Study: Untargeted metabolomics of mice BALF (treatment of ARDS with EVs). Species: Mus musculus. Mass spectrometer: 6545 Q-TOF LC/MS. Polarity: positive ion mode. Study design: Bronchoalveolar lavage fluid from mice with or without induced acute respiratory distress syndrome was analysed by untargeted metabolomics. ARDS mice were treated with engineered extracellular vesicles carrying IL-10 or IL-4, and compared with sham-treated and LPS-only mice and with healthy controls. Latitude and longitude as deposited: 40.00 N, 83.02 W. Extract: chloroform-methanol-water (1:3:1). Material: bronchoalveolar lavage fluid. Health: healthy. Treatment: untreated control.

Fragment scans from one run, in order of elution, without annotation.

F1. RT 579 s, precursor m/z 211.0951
mz_array <- c(211.0921, 195.0930, 193.0820, 192.9511, 178.9559, 167.9946, 167.9420, 166.9439, 161.9911, 160.9925, 153.1494, 148.9373, 147.0100, 119.0866, 84.9588, 73.0270, 68.9808, 53.9372)
intensity_array <- c(71, 11, 20, 9, 35, 4, 65, 59, 6, 100, 14, 19, 30, 14, 68, 10, 29, 42)

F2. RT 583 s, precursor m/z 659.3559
mz_array <- c(641.3349, 632.8474, 585.2779, 466.0315, 419.2304, 339.8624, 314.1892, 285.1710, 267.1613, 225.0959, 202.1248, 193.1228, 185.0800, 165.0886, 133.0628, 123.0801, 79.0533, 55.0184)
intensity_array <- c(100, 5, 29, 5, 6, 4, 6, 5, 6, 7, 6, 5, 5, 6, 5, 5, 5, 4)

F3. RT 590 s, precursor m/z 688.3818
mz_array <- c(688.3833, 686.6606, 686.5351, 685.8654, 685.2560, 685.1188, 683.2957, 682.1905, 673.6268, 669.1569, 662.3862, 639.5813, 618.6713, 609.5676, 541.2925, 459.2888, 261.1616, 109.0660)
intensity_array <- c(100, 6, 6, 5, 2, 6, 6, 6, 3, 1, 1, 2, 6, 6, 1, 1, 3, 2)

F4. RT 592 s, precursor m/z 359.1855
mz_array <- c(359.1853, 356.8269, 351.2012, 351.1649, 349.8186, 327.1312, 298.1738, 281.0692)
intensity_array <- c(100, 1, 6, 1, 2, 1, 2, 1)

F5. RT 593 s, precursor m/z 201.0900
mz_array <- c(201.0869, 157.0783, 157.0564, 140.9512, 136.9827, 136.9307, 122.9477, 113.0282, 111.0134, 84.9957)
intensity_array <- c(15, 3, 23, 24, 4, 100, 20, 72, 13, 57)

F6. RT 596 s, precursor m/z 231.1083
mz_array <- c(231.1099, 213.0167, 198.9371, 187.8973, 185.1009, 183.0711, 180.9749, 156.8876, 144.9824, 141.0763, 139.0587, 139.0251, 136.9825, 129.0379, 107.0844, 97.0509, 93.0688, 84.9587)
intensity_array <- c(49, 9, 7, 29, 83, 8, 47, 13, 8, 100, 16, 18, 14, 13, 14, 56, 10, 18)

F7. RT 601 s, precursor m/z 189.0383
mz_array <- c(171.0082, 160.9073, 157.9040, 157.2012, 156.9704, 144.9294, 119.0054, 109.1006, 109.0316, 85.0208, 84.9608, 83.0102, 78.8788)
intensity_array <- c(50, 20, 48, 7, 25, 97, 8, 24, 77, 47, 100, 22, 16)

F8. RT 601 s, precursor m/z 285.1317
mz_array <- c(285.1310, 267.1077, 252.9048, 239.9247, 234.9346, 234.9061, 221.1528, 220.8602, 216.9361, 208.9082, 206.9840, 198.9297, 193.8677, 193.0833, 107.0871, 100.1126, 84.9598, 66.0059)
intensity_array <- c(100, 6, 9, 4, 5, 9, 11, 5, 17, 8, 5, 7, 8, 5, 14, 11, 20, 4)

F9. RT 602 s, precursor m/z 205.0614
mz_array <- c(188.9710, 172.9842, 172.9370, 168.9873, 160.8922, 156.9458, 154.9765, 142.9789, 130.8793, 127.0026, 124.9644, 115.0331, 114.9477, 113.9420, 101.9823, 98.9824, 84.9603, 56.9636)
intensity_array <- c(74, 55, 59, 83, 20, 18, 100, 41, 55, 55, 26, 39, 14, 38, 24, 44, 89, 57)

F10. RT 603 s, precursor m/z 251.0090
mz_array <- c(218.9738, 214.9406, 212.9470, 205.0036, 198.9127, 188.9736, 186.9891, 176.9986, 176.8729, 172.9411, 163.0720, 158.9800, 148.9598, 145.0994, 125.9952, 119.0821, 114.9518, 67.0531)
intensity_array <- c(8, 4, 3, 100, 4, 19, 3, 6, 5, 5, 10, 3, 3, 3, 7, 4, 3, 8)

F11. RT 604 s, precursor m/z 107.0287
mz_array <- c(107.0287, 97.9580, 89.0639, 89.0198, 88.9922, 88.9529, 78.9517, 77.1102, 77.0177, 75.0037, 74.9305)
intensity_array <- c(100, 4, 6, 7, 4, 4, 4, 2, 20, 7, 9)

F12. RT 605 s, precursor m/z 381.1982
mz_array <- c(381.1970, 373.2181, 349.1353, 197.1102)
intensity_array <- c(100, 5, 1, 1)

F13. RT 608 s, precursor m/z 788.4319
mz_array <- c(788.4332, 786.8589, 786.7980, 786.6915, 786.5882, 785.2385, 784.7530, 784.1657, 783.7272, 782.8860, 782.5776, 781.2435, 780.8831, 763.5812, 754.3105, 752.9863, 730.6735, 705.0103)
intensity_array <- c(100, 7, 4, 7, 6, 6, 6, 6, 6, 7, 4, 12, 4, 6, 6, 6, 4, 6)

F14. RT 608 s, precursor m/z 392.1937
mz_array <- c(392.1929, 383.2000, 376.1979, 310.1469, 292.0998, 288.1550, 277.0918, 259.0833, 233.0714, 213.1600, 210.1356, 197.9458, 189.0444, 170.0237, 134.0881, 102.0917, 75.0099, 53.0004)
intensity_array <- c(100, 37, 40, 22, 25, 22, 41, 60, 64, 41, 31, 34, 35, 21, 31, 39, 63, 22)

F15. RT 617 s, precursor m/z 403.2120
mz_array <- c(403.2127, 395.2922, 395.2292, 373.2173, 371.7610, 370.9923, 345.8710, 324.9144, 282.7474, 218.0987, 130.1562)
intensity_array <- c(100, 1, 8, 1, 3, 1, 1, 1, 1, 1, 2)

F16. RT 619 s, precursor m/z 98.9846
mz_array <- c(98.9850, 96.9964, 89.9773, 82.9591, 80.9736, 70.9803, 58.0338)
intensity_array <- c(100, 1, 8, 2, 11, 21, 3)

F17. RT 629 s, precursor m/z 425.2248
mz_array <- c(425.2251, 417.2440, 407.2464, 242.1370, 89.0601)
intensity_array <- c(100, 8, 1, 2, 2)

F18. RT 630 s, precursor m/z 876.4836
mz_array <- c(876.4857, 874.9636, 874.3999, 874.3398, 874.2287, 874.1808, 872.4058, 871.7137, 871.2451, 870.7897, 867.5064, 860.4055, 858.9117, 847.9910, 826.5201, 753.3749, 692.0972, 689.8674)
intensity_array <- c(100, 12, 8, 2, 9, 7, 6, 5, 4, 3, 3, 3, 7, 6, 7, 3, 4, 3)

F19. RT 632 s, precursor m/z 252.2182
mz_array <- c(245.0255, 219.9246, 216.9380, 216.8905, 215.9370, 207.0785, 202.9097, 202.0028, 190.9794, 190.9454, 189.9674, 84.9817, 84.9593)
intensity_array <- c(30, 20, 43, 100, 78, 79, 34, 46, 5, 46, 70, 4, 51)

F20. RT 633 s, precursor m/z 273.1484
mz_array <- c(242.9621, 241.1242, 229.1408, 227.0579, 226.2276, 209.0494, 192.9269, 185.0167)
intensity_array <- c(4, 15, 18, 100, 2, 89, 7, 8)

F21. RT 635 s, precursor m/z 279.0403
mz_array <- c(279.0415, 260.9706, 227.1763, 216.9429, 215.0556, 210.2289, 202.8705, 198.8879, 197.1309, 175.0068, 170.9271, 159.1159, 155.1053, 101.0588, 98.9737, 89.0563, 84.9593)
intensity_array <- c(100, 75, 34, 32, 33, 6, 28, 16, 47, 14, 40, 50, 26, 17, 44, 84, 67)

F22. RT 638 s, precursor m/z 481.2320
mz_array <- c(458.7314, 458.2294, 436.7149, 436.2148, 414.7061, 414.2017, 383.6798, 370.1736, 348.6609, 348.1751, 348.1576, 326.1450, 321.1212, 303.1121, 277.0991, 233.0698, 189.0426, 145.0163)
intensity_array <- c(43, 100, 12, 34, 6, 9, 3, 11, 4, 3, 3, 3, 5, 3, 5, 31, 5, 5)

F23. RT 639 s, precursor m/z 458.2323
mz_array <- c(449.7231, 445.8779, 414.7045, 414.2523, 414.2113, 392.6904, 392.1909, 375.9143, 332.0179, 321.1211, 278.0952, 277.0976, 259.0844, 233.0706, 213.1083, 103.0380, 86.0946, 83.0494)
intensity_array <- c(29, 10, 28, 9, 41, 39, 100, 9, 10, 14, 14, 36, 51, 9, 21, 19, 16, 7)

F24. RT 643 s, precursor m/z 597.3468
mz_array <- c(597.3469, 595.8054, 595.4805, 595.3859, 595.3355, 595.2664, 595.0612, 594.9695, 594.4639, 594.3643, 593.8964, 593.7186, 591.7318, 590.4747, 583.2144, 579.6284, 550.2712, 508.7266)
intensity_array <- c(100, 7, 5, 8, 7, 11, 6, 11, 6, 9, 5, 5, 5, 5, 5, 5, 5, 5)

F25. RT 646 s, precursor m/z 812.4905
mz_array <- c(812.4860, 810.9827, 810.8813, 810.7107, 809.9966, 809.8959, 809.2297, 809.0264, 808.9620, 808.6563, 806.2498, 803.3995, 792.3276, 791.2026, 776.4375, 769.0477, 712.3940, 653.1924)
intensity_array <- c(100, 6, 12, 5, 4, 4, 4, 5, 5, 4, 4, 4, 4, 4, 4, 4, 4, 4)

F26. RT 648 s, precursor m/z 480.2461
mz_array <- c(480.2447, 458.7227, 458.2264, 436.2097, 419.2063, 414.1983, 360.1496, 277.0953, 259.0837, 234.0755, 233.0713, 221.1071, 189.0421, 133.0852, 124.0801, 111.0423, 100.9904, 89.0574)
intensity_array <- c(100, 10, 57, 14, 18, 42, 9, 17, 34, 21, 31, 19, 25, 11, 27, 25, 17, 11)

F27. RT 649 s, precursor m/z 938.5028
mz_array <- c(938.5022, 936.9238, 936.8439, 936.7472, 934.0516, 925.3467, 925.1995, 871.4139, 851.6476, 667.7172, 631.6185, 448.2860, 239.2281, 53.0041)
intensity_array <- c(100, 1, 5, 4, 3, 4, 2, 1, 1, 4, 1, 2, 1, 1)

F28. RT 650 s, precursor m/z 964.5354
mz_array <- c(964.5355, 962.9795, 962.8500, 962.7346, 962.1506, 961.1178, 959.5369, 954.8494, 936.1640, 935.6567, 915.4833, 907.5544, 875.8972, 847.4612, 831.1419, 809.1981, 594.3144, 435.2943)
intensity_array <- c(100, 1, 5, 3, 5, 5, 5, 1, 3, 3, 1, 3, 4, 5, 5, 5, 1, 1)

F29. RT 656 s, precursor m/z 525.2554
mz_array <- c(502.7573, 502.2541, 480.7449, 480.2423, 458.7274, 458.2237, 427.2077, 405.1963, 392.6887, 392.1908, 321.1243, 277.0967, 233.0715, 189.0419)
intensity_array <- c(34, 100, 10, 17, 4, 7, 4, 2, 3, 3, 3, 4, 15, 3)

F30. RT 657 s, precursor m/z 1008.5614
mz_array <- c(1008.5603, 1007.0031, 1006.5646, 1006.5048, 1006.2869, 1006.1873, 1004.6122, 1004.2687, 1004.1278, 1001.3318, 993.5820, 991.9065, 933.8628, 928.1594, 919.1807, 860.6849, 834.3674, 261.7342)
intensity_array <- c(100, 5, 1, 3, 6, 5, 5, 1, 5, 1, 5, 5, 3, 1, 5, 1, 2, 1)

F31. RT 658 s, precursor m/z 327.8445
mz_array <- c(277.0950, 264.8690, 263.9879, 240.1100, 226.0930, 205.0915, 174.0720, 152.0585, 147.0449, 133.0874, 131.0583, 130.0456, 122.0554, 89.0602, 86.0201, 71.0506, 64.0050, 57.0316)
intensity_array <- c(16, 16, 10, 9, 8, 34, 96, 59, 16, 27, 34, 26, 9, 100, 31, 12, 10, 25)

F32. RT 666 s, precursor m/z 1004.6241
mz_array <- c(1004.6219, 987.5918, 723.4299, 722.6699, 619.3837, 432.2832, 309.1949, 265.1630, 225.1290, 221.1376, 219.1215, 177.1130, 175.0956, 133.0873, 131.0722, 117.0900, 89.0600, 87.0431)
intensity_array <- c(18, 12, 4, 6, 3, 3, 5, 7, 3, 12, 6, 57, 6, 78, 5, 11, 100, 19)

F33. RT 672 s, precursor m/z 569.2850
mz_array <- c(569.2844, 562.4584, 560.2018, 547.2753, 546.7821, 546.2812)
intensity_array <- c(100, 1, 1, 1, 7, 19)

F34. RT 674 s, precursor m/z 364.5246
mz_array <- c(351.0665, 351.0381, 349.8474, 348.1350, 318.7547, 306.1573, 285.1409, 277.0999, 262.1217, 259.0826, 233.0713, 216.0614, 189.0497, 177.1049, 175.0562, 133.0837, 89.0608, 71.0517)
intensity_array <- c(15, 20, 45, 17, 56, 20, 41, 47, 100, 27, 59, 27, 24, 12, 18, 56, 25, 58)

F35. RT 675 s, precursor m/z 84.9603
mz_array <- c(84.9603, 56.9628, 56.9420)
intensity_array <- c(100, 11, 16)

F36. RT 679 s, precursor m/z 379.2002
mz_array <- c(379.1995, 371.1531, 365.1547, 347.1395, 335.1750, 305.8195, 284.1419, 281.0953, 262.1195, 240.1115, 235.1286, 233.0688, 218.1013, 175.0526, 144.0774, 111.0420, 89.0585, 67.0172)
intensity_array <- c(100, 2, 1, 1, 4, 3, 3, 2, 4, 4, 2, 4, 6, 1, 2, 2, 5, 3)

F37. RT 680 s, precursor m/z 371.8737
mz_array <- c(315.1557, 284.1378, 240.1140, 218.0956, 197.0838, 196.0847, 174.0736, 152.0588, 146.0702, 144.0693, 133.0859, 131.0585, 130.0464, 115.0748, 108.0300, 90.0620, 89.0603, 86.0208)
intensity_array <- c(13, 24, 14, 11, 16, 36, 67, 38, 12, 11, 37, 20, 32, 13, 9, 16, 100, 8)

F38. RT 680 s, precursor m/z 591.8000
mz_array <- c(569.7952, 569.2979, 568.7962, 568.2941, 546.7831, 546.2824, 524.2653, 458.7330, 458.2256, 436.2106, 321.1234, 303.1131, 277.0953, 259.0861, 233.0705, 189.0432, 145.0175, 91.0526)
intensity_array <- c(4, 22, 57, 100, 9, 11, 4, 2, 5, 3, 3, 3, 6, 3, 9, 4, 4, 3)

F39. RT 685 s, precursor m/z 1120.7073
mz_array <- c(1120.6954, 1119.0986, 1118.8834, 1118.8014, 1118.4912, 1118.3427, 1118.2809, 1118.0063, 1117.1873, 1115.4961, 1112.8760, 1079.2120, 688.5599, 491.3000, 131.0691)
intensity_array <- c(100, 11, 1, 2, 3, 8, 6, 4, 1, 2, 4, 6, 5, 1, 1)

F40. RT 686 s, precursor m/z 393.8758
mz_array <- c(393.8748, 379.1932, 365.1480, 328.1650, 315.1607, 303.1140, 277.0981, 262.1253, 262.1062, 240.1127, 196.0882, 189.0434, 177.1109, 144.0750, 133.0851, 111.0415, 89.0594, 67.0156)
intensity_array <- c(100, 4, 2, 2, 1, 1, 2, 1, 1, 9, 5, 3, 1, 4, 5, 2, 8, 4)

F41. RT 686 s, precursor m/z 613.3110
mz_array <- c(591.3082, 590.8084, 590.3084, 568.7950, 568.2937, 546.7880, 546.2829, 524.2763, 458.2249, 277.0945, 233.0700, 189.0463, 101.0559)
intensity_array <- c(3, 48, 100, 3, 11, 3, 3, 2, 3, 4, 10, 3, 2)

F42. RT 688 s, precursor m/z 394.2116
mz_array <- c(394.2094, 388.8854, 378.7231, 376.4290, 327.6724)
intensity_array <- c(100, 2, 1, 1, 1)

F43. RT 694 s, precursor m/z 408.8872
mz_array <- c(408.8859, 394.2103, 393.8732, 321.1244, 277.0958, 262.1230, 233.0707, 218.0996, 210.1050, 145.0219, 133.0847, 130.0488, 115.0747, 102.0637, 90.0630, 89.0595, 71.0493, 67.0145)
intensity_array <- c(100, 2, 4, 3, 5, 3, 4, 2, 2, 2, 6, 2, 2, 2, 2, 3, 2, 2)

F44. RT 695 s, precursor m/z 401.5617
mz_array <- c(380.6920, 292.1355, 284.1363, 262.1239, 240.1128, 218.0979, 174.0741, 152.0608, 146.0689, 141.0793, 133.0858, 131.0592, 117.0504, 111.0557, 102.0683, 89.0609, 87.0423, 86.0215)
intensity_array <- c(10, 10, 11, 18, 26, 32, 46, 43, 18, 12, 39, 73, 10, 10, 20, 100, 19, 14)

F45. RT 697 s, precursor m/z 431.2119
mz_array <- c(431.2141, 425.2122, 423.8648, 419.2031, 416.2057, 415.9813, 415.8789, 409.2194, 404.2458, 329.3211, 279.1984)
intensity_array <- c(100, 3, 3, 2, 8, 1, 17, 2, 2, 1, 2)

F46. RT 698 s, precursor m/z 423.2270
mz_array <- c(423.2251, 409.2326, 409.1693, 408.8755, 381.9640, 284.1426, 277.1077, 196.0866, 188.1021, 178.1164, 177.1121, 144.0777, 133.0849, 131.0300, 90.0621, 89.0585, 80.0548, 73.0280)
intensity_array <- c(100, 1, 1, 1, 1, 1, 1, 1, 2, 1, 1, 4, 2, 1, 1, 4, 1, 2)

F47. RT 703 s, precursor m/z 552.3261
mz_array <- c(552.3257, 547.0911, 541.8432, 538.8317, 538.3948, 538.3291, 506.4736, 503.2998, 485.2913, 425.2352, 419.7621, 287.1806, 267.1378, 265.1633, 177.1097, 168.1036, 134.0863, 124.0819)
intensity_array <- c(100, 2, 2, 6, 2, 21, 5, 3, 4, 2, 5, 5, 2, 2, 2, 6, 3, 2)

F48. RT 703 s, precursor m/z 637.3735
mz_array <- c(637.3696, 349.1838, 265.1660, 232.1285, 221.1379, 210.1173, 188.1034, 177.1123, 175.0962, 166.0910, 144.0777, 134.0883, 133.0862, 113.0592, 89.0603, 87.0444, 73.0663, 67.0158)
intensity_array <- c(7, 2, 5, 2, 5, 4, 7, 21, 3, 13, 21, 3, 42, 2, 100, 4, 8, 22)

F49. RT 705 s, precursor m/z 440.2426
mz_array <- c(440.2419, 438.6699, 430.7113, 426.7529, 409.3349, 243.1481, 210.1212, 177.1143, 177.0772)
intensity_array <- c(100, 1, 1, 1, 1, 1, 1, 1, 1)

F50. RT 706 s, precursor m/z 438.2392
mz_array <- c(438.2367, 423.2228, 409.1736, 348.1576, 321.1279, 306.1476, 284.1410, 277.0964, 262.1294, 233.0690, 189.0473, 177.1138, 144.0778, 133.0858, 89.0595, 73.0663, 71.0490, 67.0158)
intensity_array <- c(100, 3, 2, 2, 2, 2, 2, 6, 4, 3, 2, 2, 4, 4, 10, 4, 2, 5)

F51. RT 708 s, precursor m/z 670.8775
mz_array <- c(670.8799, 648.3611)
intensity_array <- c(100, 1)

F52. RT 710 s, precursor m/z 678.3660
mz_array <- c(678.3657, 676.7346, 675.7531, 675.6888, 674.3859, 674.2052, 672.4343, 649.3922, 648.9015, 648.3939, 626.3783, 163.0733, 141.0923, 89.0592, 83.0480)
intensity_array <- c(100, 2, 2, 2, 1, 2, 2, 1, 1, 10, 1, 1, 1, 1, 1)

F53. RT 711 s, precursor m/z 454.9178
mz_array <- c(454.9178, 438.8993, 410.8788, 243.1198, 219.0816, 200.1022, 195.0619, 177.1145, 175.0491, 166.0782, 144.0764, 143.0594, 133.0860, 133.0527, 123.0526, 111.0414, 89.0613, 67.0160)
intensity_array <- c(100, 3, 3, 3, 5, 5, 13, 4, 5, 4, 3, 5, 11, 7, 5, 18, 18, 5)

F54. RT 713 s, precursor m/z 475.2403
mz_array <- c(475.2418, 468.9317, 468.5732, 467.8787, 467.1108, 462.9253, 460.8097, 460.2404, 459.9070, 459.2241, 455.2693, 454.9379, 453.9053, 411.0005, 386.7238, 85.0274)
intensity_array <- c(100, 2, 2, 1, 1, 2, 1, 4, 18, 1, 1, 3, 2, 1, 2, 1)

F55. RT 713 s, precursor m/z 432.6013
mz_array <- c(406.7523, 375.2319, 353.2184, 331.7031, 331.2086, 310.1929, 309.6915, 309.1933, 294.8572, 287.1796, 265.1666, 243.1527, 221.1390, 199.1260, 177.1131, 155.1014, 134.0895, 133.0862)
intensity_array <- c(10, 10, 29, 9, 18, 18, 10, 57, 12, 31, 97, 100, 89, 57, 52, 21, 12, 55)

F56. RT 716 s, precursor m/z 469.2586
mz_array <- c(469.2586, 466.1114, 464.4954, 462.9466, 462.2620, 301.7965, 243.1482, 133.0870)
intensity_array <- c(100, 1, 2, 1, 2, 1, 1, 1)

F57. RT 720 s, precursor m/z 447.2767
mz_array <- c(447.2756, 418.4438, 397.7732, 397.7429, 353.2201, 331.2029, 294.8488, 287.1802, 265.1640, 243.1528, 221.1402, 199.1300, 177.1125, 134.0912, 133.0870, 124.0813, 102.0747, 89.0612)
intensity_array <- c(100, 1, 1, 1, 1, 3, 1, 2, 2, 6, 6, 2, 4, 1, 4, 1, 1, 1)

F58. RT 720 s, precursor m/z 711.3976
mz_array <- c(711.3965, 709.8088, 709.4534, 703.4144, 682.8813, 681.9044, 681.3963, 660.1272, 395.9003, 328.1681, 89.0573)
intensity_array <- c(100, 1, 2, 1, 2, 1, 3, 1, 1, 1, 1)

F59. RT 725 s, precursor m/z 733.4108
mz_array <- c(733.4111, 728.9266, 711.5464, 709.7510, 708.9905, 703.9122, 703.4115, 439.6898, 188.1035, 131.0672)
intensity_array <- c(100, 2, 1, 1, 2, 1, 1, 1, 1, 1)

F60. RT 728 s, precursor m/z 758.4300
mz_array <- c(758.4305, 756.4052, 756.0506, 742.8239, 698.6079)
intensity_array <- c(100, 1, 1, 1, 1)

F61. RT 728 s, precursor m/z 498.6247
mz_array <- c(492.2985, 491.9741, 342.1963, 331.1965, 316.8483, 287.1713, 265.1623, 243.1495, 210.1166, 188.1062, 177.1145, 133.0872, 89.0605)
intensity_array <- c(50, 43, 43, 49, 34, 38, 43, 46, 44, 33, 100, 74, 61)

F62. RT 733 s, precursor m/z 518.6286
mz_array <- c(518.6280, 514.3130, 512.6177, 503.9417, 499.2855, 498.9625, 489.9333, 489.2696, 461.8650, 460.2445, 372.1891, 265.1591, 262.1290, 210.1201, 177.1132, 166.0947, 131.0583, 89.0598)
intensity_array <- c(100, 1, 1, 1, 1, 2, 1, 1, 1, 1, 1, 1, 1, 1, 1, 1, 1, 2)

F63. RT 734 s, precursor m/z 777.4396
mz_array <- c(777.4374, 774.0469, 765.2790, 754.1288, 747.9323, 747.4319, 714.3644)
intensity_array <- c(100, 2, 2, 2, 2, 3, 1)

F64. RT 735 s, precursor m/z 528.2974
mz_array <- c(528.2991, 522.2949, 507.2845, 506.3728, 463.2811, 463.2523, 441.3872, 331.1946, 320.1716, 243.1549, 222.8400, 177.1107, 157.0879, 133.0902)
intensity_array <- c(100, 1, 2, 1, 2, 1, 1, 2, 1, 1, 1, 1, 1, 1)

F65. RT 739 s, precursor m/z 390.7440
mz_array <- c(390.7441, 353.2148, 309.1929, 302.1798, 280.1756, 279.8408, 265.1645, 250.8222, 244.1509, 243.1526, 221.1401, 212.1374, 199.1263, 177.1136, 155.0952, 133.0880, 124.0816, 89.0604)
intensity_array <- c(100, 1, 2, 1, 1, 4, 4, 6, 1, 3, 10, 1, 5, 3, 1, 5, 2, 2)

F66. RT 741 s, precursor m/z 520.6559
mz_array <- c(520.6547, 419.2574, 375.2297, 353.2191, 331.2221, 331.2047, 287.1797, 265.1659, 243.1534, 221.1393, 199.1270, 177.1127, 155.0993, 146.0913, 133.0854, 124.0824, 89.0612)
intensity_array <- c(100, 1, 1, 1, 1, 1, 1, 1, 3, 3, 1, 1, 1, 1, 2, 1, 1)

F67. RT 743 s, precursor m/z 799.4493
mz_array <- c(799.4492, 793.7176, 792.2761, 791.9075, 791.4708, 769.4481, 745.5962, 729.8547, 727.2058, 706.3355, 646.2416, 619.7883)
intensity_array <- c(100, 2, 1, 2, 1, 2, 1, 1, 1, 1, 1, 1)

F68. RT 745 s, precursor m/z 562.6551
mz_array <- c(562.6541, 557.3032, 556.2984, 548.3119, 543.3199, 542.9944, 542.6529, 533.2957, 427.7658, 336.8682, 308.2539, 235.9073, 177.1103, 89.0593)
intensity_array <- c(100, 1, 1, 1, 1, 2, 1, 1, 1, 1, 1, 2, 1, 1)

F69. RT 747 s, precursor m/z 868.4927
mz_array <- c(868.4944, 866.9144, 866.6524, 866.3586, 866.2423, 836.1185, 787.2394, 89.0595)
intensity_array <- c(100, 1, 1, 1, 1, 1, 1, 1)

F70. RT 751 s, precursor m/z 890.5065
mz_array <- c(890.5091, 890.0146, 889.6022)
intensity_array <- c(100, 1, 1)

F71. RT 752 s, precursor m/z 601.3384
mz_array <- c(601.3376, 595.9984, 595.6860, 595.3541, 595.0009, 593.9753, 591.3547, 590.6754, 586.9830, 580.6630, 58.0618)
intensity_array <- c(100, 1, 2, 1, 1, 1, 1, 1, 1, 1, 1)

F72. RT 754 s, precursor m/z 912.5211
mz_array <- c(912.5226, 910.3674, 909.8451, 767.9727, 472.0320)
intensity_array <- c(100, 1, 1, 1, 1)

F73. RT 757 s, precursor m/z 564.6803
mz_array <- c(564.6790, 547.3259, 535.3241, 463.2829, 441.7794, 397.2460, 375.2332, 353.2218, 323.8701, 309.1891, 308.1870, 288.1787, 265.1759, 221.1396, 199.1238, 177.1148, 133.0845, 89.0602)
intensity_array <- c(100, 1, 1, 1, 1, 1, 1, 2, 1, 1, 1, 1, 2, 4, 1, 1, 1, 1)

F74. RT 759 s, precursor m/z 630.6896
mz_array <- c(630.6895, 624.3483, 616.4973, 615.0037, 144.0774)
intensity_array <- c(100, 1, 1, 1, 1)
